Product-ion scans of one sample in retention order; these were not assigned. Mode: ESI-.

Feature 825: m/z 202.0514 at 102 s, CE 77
117.1562 95
69.7747 98
69.2752 100
54.3623 96
51.0073 100
48.5416 94

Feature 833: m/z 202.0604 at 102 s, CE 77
192.4817 93
142.8694 81
133.5565 100
123.0612 79
84.5190 81
83.5442 83
81.0775 96
64.8711 81
52.5126 88
51.4439 83

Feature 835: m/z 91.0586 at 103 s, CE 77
91.0586 100
71.0140 5
62.7432 4
57.7462 3

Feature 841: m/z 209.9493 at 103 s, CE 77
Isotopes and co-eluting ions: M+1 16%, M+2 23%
209.9491 28
124.9715 7
81.9531 2
61.9884 100

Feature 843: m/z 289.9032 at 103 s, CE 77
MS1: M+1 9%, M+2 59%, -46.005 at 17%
188.9518 6
146.9660 6
144.9618 13
135.9209 8
119.9472 4
61.9883 100

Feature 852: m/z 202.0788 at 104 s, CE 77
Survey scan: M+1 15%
147.2586 100
115.7974 84
88.3918 88
88.2888 95
66.5819 84
55.9411 79
49.5108 80
47.5734 79
45.6600 89

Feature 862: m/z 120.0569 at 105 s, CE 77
120.0570 100
91.0586 12
83.8850 1
79.9574 8
61.9884 28

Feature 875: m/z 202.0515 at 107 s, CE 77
120.0571 100
116.9288 85
105.9494 53
51.0614 49

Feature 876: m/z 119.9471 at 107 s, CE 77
119.9470 6
114.9339 3
91.0586 37
84.9312 3
82.9649 3
79.9574 34
78.0319 3
61.9884 100
45.9935 4

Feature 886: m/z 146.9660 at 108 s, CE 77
61.9884 100
45.9935 3

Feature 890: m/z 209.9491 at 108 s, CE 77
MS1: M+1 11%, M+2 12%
209.9491 24
124.9716 6
61.9883 100

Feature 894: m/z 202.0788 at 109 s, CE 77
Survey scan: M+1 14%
137.9408 11
129.9851 7
121.0884 10
121.0295 100
117.9289 16
106.0622 6
61.9885 15
59.0138 51

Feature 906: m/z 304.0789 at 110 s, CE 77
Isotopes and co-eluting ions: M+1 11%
61.9884 100
59.0139 2

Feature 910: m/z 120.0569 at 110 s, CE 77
120.0569 100
92.0508 2
91.0586 12
79.9574 22
61.9883 87
45.9935 2

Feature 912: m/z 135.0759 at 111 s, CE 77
135.0760 73
109.9421 100
107.0505 7
99.9258 9
92.0255 5
80.9652 18
79.9574 12
66.0099 7
65.0145 4
61.9883 27

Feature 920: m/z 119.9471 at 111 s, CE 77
119.9470 6
92.0507 3
91.0586 13
79.9574 25
61.9884 100
45.9935 3

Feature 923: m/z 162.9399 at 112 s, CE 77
136.0074 71
119.0505 4
118.9927 17
116.9210 3
80.9652 18
79.9574 14
68.0254 2
61.9883 100
45.9935 4

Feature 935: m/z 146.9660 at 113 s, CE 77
61.9883 100
45.9934 3

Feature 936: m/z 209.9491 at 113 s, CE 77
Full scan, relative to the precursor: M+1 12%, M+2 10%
209.9490 27
124.9714 5
81.9532 3
61.9883 100

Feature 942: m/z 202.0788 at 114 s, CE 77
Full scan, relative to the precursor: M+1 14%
137.9401 8
121.0888 10
121.0296 100
117.9289 19
100.9260 6
80.9246 5
66.0097 6
59.0139 44
47.9742 6

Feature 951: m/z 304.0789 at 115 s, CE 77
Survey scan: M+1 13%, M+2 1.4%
61.9883 100

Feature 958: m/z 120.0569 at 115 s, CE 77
120.0569 74
91.0586 9
79.9574 26
61.9883 100
45.9935 3

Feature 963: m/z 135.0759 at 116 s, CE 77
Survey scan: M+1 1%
135.0759 62
109.9421 100
108.0455 3
107.0503 6
99.9258 11
92.0255 3
80.9651 10
79.9573 9
66.0098 8
61.9884 26

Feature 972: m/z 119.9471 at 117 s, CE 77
119.9470 5
91.0586 7
79.9574 28
61.9883 100
45.9934 3

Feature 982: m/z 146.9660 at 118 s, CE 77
61.9884 100
45.9934 3

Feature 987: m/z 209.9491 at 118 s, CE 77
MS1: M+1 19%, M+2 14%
209.9491 32
172.9578 2
154.9474 24
107.9263 3
76.9702 8
61.9884 100
59.0139 2

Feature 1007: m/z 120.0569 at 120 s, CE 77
120.0569 100
93.0344 1
92.0507 6
91.0585 12
79.9574 59
76.9702 2
75.0639 1
61.9884 17

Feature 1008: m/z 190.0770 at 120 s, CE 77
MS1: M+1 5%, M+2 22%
146.9588 3
117.0365 100
115.9207 2
101.0416 9
89.0244 2
71.0139 7
59.0139 2

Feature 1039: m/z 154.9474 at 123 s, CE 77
154.9475 100
111.0008 9
94.9808 3
85.0043 1
76.9701 22
59.0139 36
40.0193 1

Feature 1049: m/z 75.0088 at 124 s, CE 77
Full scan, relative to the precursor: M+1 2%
75.0088 100
72.9932 2

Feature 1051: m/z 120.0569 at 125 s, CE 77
120.0569 100
93.0346 2
91.0586 12
89.9653 2
79.9574 59
65.0145 2
62.9641 1
61.9884 16
45.9935 1

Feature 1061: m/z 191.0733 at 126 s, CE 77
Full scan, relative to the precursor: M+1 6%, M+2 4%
191.0733 100
117.0365 91
101.0416 8
89.0244 2
71.0139 6
59.0139 3

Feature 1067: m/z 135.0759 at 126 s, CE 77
135.0759 48
109.9421 100
108.0456 3
108.0216 4
106.0777 3
92.0254 6
80.9651 4
66.0098 8
65.0146 4
62.9720 12

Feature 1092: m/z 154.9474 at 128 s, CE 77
154.9474 100
136.9368 1
111.0008 8
94.9806 2
85.0043 2
76.9701 22
59.0139 31
40.0193 1

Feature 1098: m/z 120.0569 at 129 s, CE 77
120.0570 100
108.0219 3
93.0346 8
91.0587 9
79.9574 69
77.9698 2
77.0436 2
76.9702 2
63.0667 2
61.9884 26

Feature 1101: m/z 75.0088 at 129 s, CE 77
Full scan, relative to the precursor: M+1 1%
75.0088 100
72.9931 2

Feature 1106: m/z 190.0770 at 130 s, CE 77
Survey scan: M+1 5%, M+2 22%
146.9587 3
117.0365 100
101.0416 10
89.0243 2
71.0139 6
59.0139 3

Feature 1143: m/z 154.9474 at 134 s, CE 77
154.9475 100
111.0008 6
94.9806 2
85.0045 1
76.9701 24
59.0139 41
41.9985 1

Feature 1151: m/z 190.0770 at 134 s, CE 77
173.0628 2
146.9589 5
124.0077 4
117.0365 100
101.0415 9
97.0408 4
79.9574 25
71.0139 5
59.0140 2

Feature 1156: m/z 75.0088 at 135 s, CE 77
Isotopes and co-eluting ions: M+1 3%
75.0088 100
72.9931 2

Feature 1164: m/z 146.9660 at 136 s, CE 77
61.9884 100
45.9935 3

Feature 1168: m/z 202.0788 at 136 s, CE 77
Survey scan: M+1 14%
121.0296 100
59.0139 8

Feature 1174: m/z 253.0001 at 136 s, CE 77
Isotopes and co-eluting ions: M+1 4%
235.0108 2
179.0348 3
170.9970 100
132.9964 10
96.9602 30
79.9574 11
61.9884 4
59.0139 4
57.9758 9

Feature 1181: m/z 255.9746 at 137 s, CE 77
173.9575 3
170.9969 100
155.9470 5
154.9475 2
96.9601 29
79.9574 9
61.9883 4

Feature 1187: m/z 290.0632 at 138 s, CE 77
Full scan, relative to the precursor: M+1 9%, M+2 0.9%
61.9884 100

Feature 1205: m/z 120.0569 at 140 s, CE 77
120.0570 39
108.0217 7
93.0346 14
91.0586 4
79.9574 58
61.9884 100
45.9935 5

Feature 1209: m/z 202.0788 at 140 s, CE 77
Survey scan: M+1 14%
121.0296 100
59.0139 6

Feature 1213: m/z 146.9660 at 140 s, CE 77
61.9884 100
45.9935 3

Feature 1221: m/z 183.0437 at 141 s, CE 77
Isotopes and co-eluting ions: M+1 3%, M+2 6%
183.0437 100
124.0075 3
119.0819 4
117.0663 3
112.9857 6
106.9809 12
80.9652 7
79.9574 59
75.0557 2
68.9958 4

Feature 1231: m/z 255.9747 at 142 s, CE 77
173.9574 2
170.9969 100
155.9468 7
154.9474 3
96.9601 26
79.9574 10
76.9700 3
61.9884 5
57.9757 3

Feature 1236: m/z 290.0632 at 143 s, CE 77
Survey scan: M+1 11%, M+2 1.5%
61.9884 100

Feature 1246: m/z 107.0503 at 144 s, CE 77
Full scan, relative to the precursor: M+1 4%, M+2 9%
107.0503 100
76.0396 1

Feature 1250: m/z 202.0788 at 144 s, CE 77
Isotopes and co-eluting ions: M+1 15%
121.0296 100
59.0139 7

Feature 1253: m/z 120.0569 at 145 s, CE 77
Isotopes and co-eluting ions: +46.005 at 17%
120.0570 31
108.0217 4
93.0346 11
91.0587 3
89.9656 2
79.9574 54
61.9884 100
45.9934 6

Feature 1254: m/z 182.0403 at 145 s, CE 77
182.0402 100
124.0073 5
118.0783 3
116.0629 3
106.9809 16
81.9533 4
80.9652 10
79.9574 85
74.0521 2
41.9985 2

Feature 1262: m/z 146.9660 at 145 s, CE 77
61.9884 100
45.9935 3

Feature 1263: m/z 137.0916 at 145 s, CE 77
137.0916 64
125.9629 10
120.9840 9
119.9762 5
111.9375 5
93.9730 24
90.0827 54
80.9652 39
79.9574 100
63.9625 3

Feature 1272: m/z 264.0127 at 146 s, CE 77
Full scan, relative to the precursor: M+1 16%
222.0156 3
192.0281 6
182.0404 10
179.0350 21
121.0294 7
107.0502 12
101.9812 6
79.9574 5
61.9884 100
59.0139 4

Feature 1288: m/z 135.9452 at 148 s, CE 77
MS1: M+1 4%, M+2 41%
135.9452 84
109.9421 100
108.0457 6
90.0827 14
89.0793 13
80.9652 3
66.0098 10
61.9883 10

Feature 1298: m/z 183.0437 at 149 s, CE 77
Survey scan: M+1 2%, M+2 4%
183.0437 100
124.0075 3
119.0818 3
117.0662 2
106.9809 11
80.9652 5
79.9574 50
75.0556 2

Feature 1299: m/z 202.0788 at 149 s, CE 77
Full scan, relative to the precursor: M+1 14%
121.0296 100
59.0139 7

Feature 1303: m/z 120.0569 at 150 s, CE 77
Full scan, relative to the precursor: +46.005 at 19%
120.0570 19
108.0218 3
93.0346 8
79.9574 44
61.9884 100
45.9935 5

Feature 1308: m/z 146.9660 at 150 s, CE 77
61.9884 100
45.9935 3

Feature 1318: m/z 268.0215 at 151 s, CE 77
183.0436 100
106.9812 4
80.9654 3
79.9574 28
61.9884 16

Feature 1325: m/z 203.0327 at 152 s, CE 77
121.0296 100
59.0138 9

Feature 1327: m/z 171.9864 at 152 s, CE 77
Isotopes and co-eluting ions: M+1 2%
154.9476 3
101.9809 5
87.0088 12
61.9884 100
45.9934 3

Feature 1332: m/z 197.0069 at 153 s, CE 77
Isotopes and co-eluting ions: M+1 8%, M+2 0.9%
178.9838 2
127.0014 4
87.0088 100

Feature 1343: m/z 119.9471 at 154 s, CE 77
119.9472 6
79.9574 41
61.9884 100
45.9935 5

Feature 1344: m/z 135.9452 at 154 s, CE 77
135.9453 88
118.9684 3
109.9422 100
108.0455 5
90.0827 35
89.0794 28
80.9652 2
79.9574 2
66.0098 9
61.9884 11

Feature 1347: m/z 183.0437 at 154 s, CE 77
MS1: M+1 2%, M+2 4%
183.0437 100
124.0075 3
119.0818 3
117.0662 2
112.9855 1
106.9809 10
80.9652 6
79.9574 51
75.0556 1

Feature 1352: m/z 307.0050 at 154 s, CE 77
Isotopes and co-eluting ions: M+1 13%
197.0068 18
137.9866 6
127.0013 9
87.0088 100
79.9574 3
61.9883 4

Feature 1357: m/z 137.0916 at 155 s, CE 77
137.0916 100
125.9630 3
120.9841 3
119.9762 3
119.0811 2
93.9731 8
90.0827 81
80.9652 29
79.9574 46
73.0481 3

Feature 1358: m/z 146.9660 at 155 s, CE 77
87.0088 3
61.9884 100
45.9935 3

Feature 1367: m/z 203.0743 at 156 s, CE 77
159.0450 27
137.5571 27
121.0298 100
70.7275 25
68.8628 32
67.5597 27
62.7818 30

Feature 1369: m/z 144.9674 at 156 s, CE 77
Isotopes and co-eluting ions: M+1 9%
144.9676 3
99.0819 2
89.9491 3
87.0088 100
74.9619 16
59.0140 5

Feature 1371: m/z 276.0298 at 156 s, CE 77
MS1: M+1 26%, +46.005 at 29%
276.0312 5
205.9622 7
194.0573 22
166.0623 100
149.0360 7
139.0513 14
97.0408 10
85.0408 11
80.9652 45
61.9883 15

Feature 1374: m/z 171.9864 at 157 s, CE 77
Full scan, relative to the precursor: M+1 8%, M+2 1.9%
101.9809 4
87.0088 13
61.9884 100
45.9935 2

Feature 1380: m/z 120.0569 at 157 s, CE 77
120.0571 8
93.0345 2
79.9574 33
61.9884 100
45.9935 4

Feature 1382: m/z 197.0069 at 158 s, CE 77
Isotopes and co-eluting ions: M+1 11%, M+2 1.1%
127.0014 5
87.0088 100

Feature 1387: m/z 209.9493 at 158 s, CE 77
209.9491 27
61.9884 100

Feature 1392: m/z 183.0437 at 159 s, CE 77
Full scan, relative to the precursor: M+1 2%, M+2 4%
183.0437 100
124.0075 3
119.0819 3
117.0661 2
112.9855 1
106.9809 11
80.9652 6
79.9574 53
75.0555 2

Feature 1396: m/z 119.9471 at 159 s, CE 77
119.9471 7
79.9574 32
61.9884 100
45.9934 4

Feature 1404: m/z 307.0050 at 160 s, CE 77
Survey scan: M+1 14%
197.0069 21
137.9869 4
127.0014 10
87.0088 100
61.9883 3

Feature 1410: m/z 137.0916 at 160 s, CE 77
137.0916 100
125.9630 2
120.9841 3
119.9762 2
119.0811 2
93.9731 7
90.0827 79
80.9652 21
79.9574 35
73.0481 4

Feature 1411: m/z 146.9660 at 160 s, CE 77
87.0088 3
61.9884 100
45.9935 3

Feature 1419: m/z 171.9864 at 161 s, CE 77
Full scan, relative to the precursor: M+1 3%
101.9809 4
87.0088 11
61.9884 100
45.9935 3

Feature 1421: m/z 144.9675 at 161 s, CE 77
144.9676 3
89.9491 3
87.0088 100
74.9620 17
59.0139 5

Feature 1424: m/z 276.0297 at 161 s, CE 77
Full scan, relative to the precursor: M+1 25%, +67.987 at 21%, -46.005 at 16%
194.0574 20
167.0659 4
166.0622 100
149.0361 4
139.0514 19
97.0408 12
87.0088 7
85.0407 12
80.9652 55
61.9884 19

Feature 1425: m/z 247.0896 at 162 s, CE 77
137.9868 100
137.0916 77
135.0761 5
119.9763 3
93.9730 7
90.0827 14
87.0088 83
80.9652 18
79.9574 36
61.9884 17

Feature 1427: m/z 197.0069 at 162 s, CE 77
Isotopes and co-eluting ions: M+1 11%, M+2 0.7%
127.0014 5
87.0088 100

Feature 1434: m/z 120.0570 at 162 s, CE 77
120.0571 7
79.9574 30
61.9884 100
45.9935 5

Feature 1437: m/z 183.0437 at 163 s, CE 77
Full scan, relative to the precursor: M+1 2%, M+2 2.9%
183.0437 100
124.0075 3
119.0819 3
117.0663 2
106.9810 10
80.9652 6
79.9574 53
75.0556 2
61.9884 1

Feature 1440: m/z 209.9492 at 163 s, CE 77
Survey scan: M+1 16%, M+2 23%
209.9493 26
61.9884 100

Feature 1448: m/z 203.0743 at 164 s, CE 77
155.0618 74
135.9467 100
78.0380 79
74.8914 74
59.0139 90

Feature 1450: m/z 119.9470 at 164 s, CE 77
119.9472 7
79.9574 26
61.9884 100
45.9935 4

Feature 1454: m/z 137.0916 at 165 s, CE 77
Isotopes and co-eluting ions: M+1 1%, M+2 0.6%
137.0917 100
125.9630 2
119.9763 2
119.0811 2
93.9731 5
90.0827 78
80.9652 21
79.9574 30
73.0481 4

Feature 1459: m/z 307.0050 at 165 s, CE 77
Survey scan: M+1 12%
197.0068 18
137.9868 3
127.0013 8
87.0088 100
61.9884 4

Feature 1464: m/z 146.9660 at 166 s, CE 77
87.0088 3
61.9884 100
45.9935 3

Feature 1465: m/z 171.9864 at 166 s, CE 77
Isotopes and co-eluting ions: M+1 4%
101.9810 4
87.0088 12
61.9884 100
45.9935 3

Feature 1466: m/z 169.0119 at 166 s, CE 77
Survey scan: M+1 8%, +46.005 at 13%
87.0088 100
59.0139 4

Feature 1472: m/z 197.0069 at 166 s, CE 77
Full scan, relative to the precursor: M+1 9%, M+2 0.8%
127.0014 5
87.0088 100

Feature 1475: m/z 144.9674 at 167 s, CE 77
144.9674 4
89.9490 3
87.0088 100
74.9619 18
59.0139 4

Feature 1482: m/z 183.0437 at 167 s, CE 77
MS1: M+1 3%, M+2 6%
183.0437 100
124.0075 3
119.0819 3
117.0663 2
112.9856 5
106.9809 12
80.9653 6
79.9574 57
68.9958 4
61.9884 5

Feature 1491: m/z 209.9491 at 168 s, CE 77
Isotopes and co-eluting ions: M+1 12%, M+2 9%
209.9492 25
61.9884 100

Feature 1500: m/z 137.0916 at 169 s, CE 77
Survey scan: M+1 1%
137.0916 100
125.9630 2
119.9761 2
119.0811 2
111.9377 2
93.9731 5
90.0827 76
80.9652 26
79.9574 33
73.0481 4

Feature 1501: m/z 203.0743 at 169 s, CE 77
167.3923 66
159.8894 64
156.0365 73
87.6123 81
78.8670 66
74.4422 60
59.0140 100
56.5493 71
54.7043 61
51.5941 68

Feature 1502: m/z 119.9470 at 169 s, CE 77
119.9472 6
79.9574 24
61.9884 100
45.9935 4

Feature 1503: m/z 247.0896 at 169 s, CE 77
177.0848 8
137.9868 100
137.0916 98
135.0764 7
93.9731 5
90.0828 13
87.0088 96
80.9652 21
79.9574 39
61.9884 25

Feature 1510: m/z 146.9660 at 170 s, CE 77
87.0088 4
61.9884 100
45.9935 3

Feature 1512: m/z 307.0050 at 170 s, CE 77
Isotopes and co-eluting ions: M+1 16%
197.0068 18
137.9868 3
127.0013 8
87.0088 100
61.9884 4

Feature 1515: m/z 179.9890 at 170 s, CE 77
179.9890 100
112.0018 3
94.9809 2
94.9252 4
80.9653 2
79.9574 8
68.9958 30
61.9883 11
45.9934 4
41.9986 2

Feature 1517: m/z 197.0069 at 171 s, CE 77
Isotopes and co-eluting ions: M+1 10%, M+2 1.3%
127.0014 5
87.0088 100

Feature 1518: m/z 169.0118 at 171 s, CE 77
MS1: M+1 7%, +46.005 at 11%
87.0088 100
59.0139 4

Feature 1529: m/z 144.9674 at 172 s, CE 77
144.9676 4
89.9491 3
87.0088 100
74.9620 17
59.0139 4

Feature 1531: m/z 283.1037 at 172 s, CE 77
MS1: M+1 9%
213.1953 8
172.9584 10
154.9476 15
137.9869 21
87.0088 100
79.9575 13
61.9884 82

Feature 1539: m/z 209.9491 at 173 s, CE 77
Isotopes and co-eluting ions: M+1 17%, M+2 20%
209.9491 28
61.9884 100

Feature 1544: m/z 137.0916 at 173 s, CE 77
137.0916 100
119.0810 2
93.9730 3
90.0827 76
80.9652 10
79.9574 15
73.0480 4

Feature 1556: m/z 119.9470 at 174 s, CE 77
119.9471 7
79.9574 18
61.9884 100
45.9935 4

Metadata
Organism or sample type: Mus musculus
Mass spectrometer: Thermo orbitrap exploris 240
Time: 24 h
Treatment: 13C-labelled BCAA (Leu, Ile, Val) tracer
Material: differentiated brown adipocytes
Genotype: MBC knockout
Sample: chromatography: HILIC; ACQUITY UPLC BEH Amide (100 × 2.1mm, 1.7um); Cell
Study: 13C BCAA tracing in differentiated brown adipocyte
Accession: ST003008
